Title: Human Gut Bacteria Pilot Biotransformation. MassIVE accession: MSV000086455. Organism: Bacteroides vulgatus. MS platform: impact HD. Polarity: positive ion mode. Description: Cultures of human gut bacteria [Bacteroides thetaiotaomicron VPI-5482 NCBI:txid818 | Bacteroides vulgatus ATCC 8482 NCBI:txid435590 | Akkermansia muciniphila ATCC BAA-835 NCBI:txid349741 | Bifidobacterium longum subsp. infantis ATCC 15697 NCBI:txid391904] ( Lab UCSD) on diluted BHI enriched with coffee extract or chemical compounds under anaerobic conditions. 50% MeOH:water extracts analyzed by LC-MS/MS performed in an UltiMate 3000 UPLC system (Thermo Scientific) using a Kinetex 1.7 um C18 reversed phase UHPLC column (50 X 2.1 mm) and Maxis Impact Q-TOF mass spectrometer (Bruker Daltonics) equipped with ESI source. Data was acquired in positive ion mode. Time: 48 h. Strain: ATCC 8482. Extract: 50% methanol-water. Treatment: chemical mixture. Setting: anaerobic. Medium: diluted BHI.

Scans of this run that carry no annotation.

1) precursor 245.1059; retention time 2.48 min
m/e = 130.0225 132.0392 144.0419 156.0429 157.0522 158.0593 167.0391 168.0457 170.0619 171.0710 172.0786 182.0647 185.9638 228.0767
intensity = 25 16 15 15 37 14 55 50 50 78 96 100 18 19

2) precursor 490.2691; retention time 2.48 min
m/e = 150.0535 198.0830 212.1010 216.0966 217.0985 230.1147 234.1089 263.1542 264.1585 291.1528 293.1665 311.1822 329.1941 406.2252
intensity = 21 34 49 100 19 33 38 71 19 35 20 69 26 22

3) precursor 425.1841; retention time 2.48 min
m/e = 70.0081 116.0264 120.0373 146.0587 171.0460 198.0630 242.0819 246.0899 263.1173 264.1028 265.1038 289.1363 341.1367 389.1602
intensity = 10 21 16 11 10 19 10 23 13 100 12 19 69 41

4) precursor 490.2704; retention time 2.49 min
m/e = 116.0255 150.0538 198.0835 212.1006 216.0957 230.1150 234.1088 263.1547 291.1531 293.1672 311.1807 321.1642 329.1929 339.1767
intensity = 18 22 26 57 100 36 45 81 35 19 50 17 19 16

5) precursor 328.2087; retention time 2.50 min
m/e = 70.0070 72.0241 83.9921 84.0269 86.0437 102.0069 110.0252 116.0256 117.0283 129.0602 185.1335 192.9322 210.9437 229.1326
intensity = 30 47 18 21 99 11 34 100 13 18 54 13 20 24

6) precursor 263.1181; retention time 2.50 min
m/e = 70.0064 98.9264 103.0060 110.0244 116.0253 117.0291 120.0369 120.9355 121.0393 129.0602 162.9859 170.0348 185.9630 200.9864
intensity = 4 10 13 3 25 3 100 3 5 3 4 5 3 5

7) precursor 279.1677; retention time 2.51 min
m/e = 70.0075 84.0282 98.9263 116.0258 116.9423 129.0603 134.9560 158.9598 176.9600 176.9740 194.9705 212.9842 230.1258 256.1429
intensity = 13 22 53 26 29 100 14 13 14 16 28 11 18 15

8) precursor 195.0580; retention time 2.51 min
m/e = 72.8813 90.8963 100.8932 110.0249 122.9987 132.9176 138.0263 139.0318 142.9137 150.9316 155.9374 168.9467 173.9516 195.0576
intensity = 6 10 6 24 11 43 100 9 8 45 6 6 6 27

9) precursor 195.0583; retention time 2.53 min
m/e = 70.9001 72.8806 88.9173 90.8962 110.0250 122.9994 130.9208 132.9167 138.0266 139.0285 142.9126 148.9337 150.9320 195.0596
intensity = 7 13 7 10 21 16 9 53 100 14 18 10 42 31

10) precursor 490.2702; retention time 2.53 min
m/e = 70.0073 86.0443 150.0549 198.0847 212.1009 216.0970 217.0989 230.1113 234.1098 263.1541 291.1526 293.1675 311.1809 406.2261
intensity = 13 21 22 17 47 100 16 28 28 67 38 22 33 17

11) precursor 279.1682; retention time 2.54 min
m/e = 84.0245 98.9257 116.0263 116.9415 129.0598 134.9557 152.9697 158.9617 176.9567 176.9729 194.9692 212.1099 212.9852 213.0617
intensity = 10 100 20 61 53 13 15 9 16 14 43 8 8 12

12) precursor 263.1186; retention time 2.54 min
m/e = 86.0450 98.9263 99.9292 103.0059 110.0241 114.0080 116.9420 120.0369 121.0388 134.9548 170.0354 170.0629 182.9746 185.9632
intensity = 13 42 13 17 27 17 22 100 21 14 49 14 13 14
